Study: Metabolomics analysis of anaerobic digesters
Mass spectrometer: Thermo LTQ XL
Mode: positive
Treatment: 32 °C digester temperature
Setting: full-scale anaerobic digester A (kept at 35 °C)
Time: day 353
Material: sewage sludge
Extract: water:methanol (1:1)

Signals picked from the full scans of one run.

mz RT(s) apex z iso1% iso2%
286.122 30 9.0e3 - - -
242.284 30 8.3e3 - - -
324.256 31 1.5e4 - - -
88.075 32 2.1e5 - - -
269.106 32 1.3e4 - - -
427.378 33 4.1e4 1 17 20
512.414 33 2.5e4 1 33 -
310.241 33 2.3e4 1 22 -
536.436 33 1.6e4 1 49 -
180.976 33 1.5e4 - - -
391.284 33 1.3e4 - - -
296.225 34 1.9e4 - - -
398.232 34 1.0e4 - - -
270.279 35 1.4e5 1 13 -
375.347 35 1.7e4 - - -
279.159 35 1.2e4 - - -
313.248 35 8.7e3 - - -
333.300 36 3.4e5 1 16 -
361.331 36 4.5e4 1 19 -
372.274 36 4.2e4 1 19 -
254.154 36 2.9e4 - - -
267.172 36 2.7e4 - - -
242.143 36 2.5e4 - - -
556.441 36 1.9e4 - - -
568.427 36 1.9e4 - - -
399.250 36 1.7e4 - - -
306.300 36 1.7e4 - - -
336.201 36 1.4e4 - - -
277.128 36 1.1e4 - - -
107.070 36 1.1e4 - - -
273.184 36 8.7e3 - - -
350.217 36 8.4e3 - - -
267.231 36 8.0e3 - - -
391.341 36 8.3e4 1 23 -
364.342 36 6.5e4 1 17 -
378.358 36 3.9e4 - - -
347.316 36 3.4e4 1 25 -
370.295 36 3.1e4 - - -
405.357 36 3.0e4 1 24 -
394.207 36 2.9e4 - - -
